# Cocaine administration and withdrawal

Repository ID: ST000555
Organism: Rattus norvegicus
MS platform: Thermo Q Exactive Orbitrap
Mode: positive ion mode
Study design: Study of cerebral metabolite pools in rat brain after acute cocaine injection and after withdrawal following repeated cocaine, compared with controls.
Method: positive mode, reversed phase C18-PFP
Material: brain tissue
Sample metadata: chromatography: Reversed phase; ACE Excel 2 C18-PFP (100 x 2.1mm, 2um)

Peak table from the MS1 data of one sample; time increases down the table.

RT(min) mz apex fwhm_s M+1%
2.95 971.9 4.1e4 5 -
2.95 437.4 3.8e4 3 -
2.95 946.7 3.5e4 3 -
2.95 832.9 3.2e4 4 -
2.95 774.3 3.0e4 5 -
2.95 687.9 6.8e4 3 -
2.95 938.5 6.8e4 2 -
2.95 615.6 6.6e4 3 31
2.95 783.7 6.5e4 4 80
2.95 832.4 6.1e4 6 -
2.95 716.3 5.6e4 3 -
2.95 936.2 5.3e4 3 43
2.95 815.8 5.1e4 3 -
2.95 812.4 5.0e4 4 -
2.95 915.5 4.6e4 4 -
2.95 647.2 4.5e4 4 -
2.95 888.3 4.2e4 3 -
2.95 263.2 4.0e4 3 -
2.95 849.5 3.8e4 6 -
2.95 633.8 3.7e4 2 -
2.95 763.0 3.3e4 6 -
2.95 941.2 3.1e4 9 -
2.95 658.5 3.1e4 5 -
2.96 588.2 1.2e5 4 -
2.96 601.3 1.1e5 5 -
2.96 602.3 9.9e4 4 -
2.96 651.5 9.6e4 4 -
2.96 846.1 7.8e4 4 47
2.96 746.0 7.6e4 4 -
2.96 614.3 6.5e4 2 -
2.96 752.1 5.4e4 2 -
2.96 660.3 4.7e4 5 -
2.96 526.5 4.2e4 3 -
2.96 947.7 4.1e4 3 -
2.96 798.0 3.8e4 4 -
2.96 889.7 3.7e4 5 -
2.96 898.8 3.7e4 2 -
2.96 512.2 3.2e4 3 -
2.96 765.3 3.1e4 5 -
2.96 484.4 3.0e4 2 -
2.97 816.7 1.1e5 4 -
2.97 605.2 9.4e4 2 -
2.97 664.9 6.8e4 2 53
2.97 659.6 6.4e4 4 -
2.97 653.8 6.2e4 4 -
2.97 341.4 5.7e4 3 -
2.97 608.2 5.4e4 3 -
2.97 806.5 5.3e4 3 -
2.97 885.7 4.3e4 4 -
2.97 761.7 4.0e4 6 -
2.97 829.5 3.1e4 2 -
2.97 913.3 3.0e4 4 -
2.97 850.7 1.2e5 4 40
2.97 813.7 1.1e5 2 -
2.97 869.4 6.1e4 2 -
2.97 686.5 5.3e4 5 -
2.97 807.5 4.8e4 9 -
2.97 690.9 4.5e4 6 -
2.97 666.7 3.7e4 4 -
2.97 584.3 3.3e4 6 -
2.98 724.5 1.2e5 3 -
2.98 511.0 1.2e5 2 -
2.98 909.4 9.8e4 6 -
2.98 851.4 9.0e4 4 -
2.98 632.7 7.4e4 3 54
2.98 810.5 7.2e4 2 -
2.98 580.5 7.0e4 3 -
2.98 610.2 6.9e4 5 -
2.98 722.2 6.2e4 4 -
2.98 843.1 5.9e4 4 -
2.98 671.6 5.4e4 5 -
2.98 243.2 4.8e4 2 -
2.98 688.7 4.5e4 4 -
2.98 262.1 4.5e4 3 -
2.98 623.3 3.7e4 7 -
2.98 820.8 3.1e4 2 -
2.98 618.8 3.1e4 5 -
2.99 682.2 1.2e5 3 -
2.99 723.2 1.1e5 2 -
2.99 722.4 9.5e4 4 -
2.99 254.0 8.4e4 3 26
2.99 601.8 7.3e4 4 -
2.99 809.5 5.0e4 6 -
2.99 830.6 4.7e4 2 77
2.99 874.0 4.6e4 4 -
2.99 741.8 4.2e4 3 -
2.99 543.4 4.2e4 4 -
2.99 881.7 4.0e4 3 -
2.99 564.6 3.5e4 3 -
2.99 557.2 3.5e4 3 -
2.99 717.7 3.4e4 3 -
2.99 989.9 3.1e4 3 -
2.99 767.9 3.0e4 2 -
2.99 758.6 5.2e4 5 -
2.99 693.6 4.7e4 5 -
2.99 728.6 4.1e4 3 -
2.99 692.3 4.0e4 6 -
2.99 698.1 3.3e4 3 -
2.99 475.5 3.2e4 3 -
2.99 726.0 3.2e4 6 -
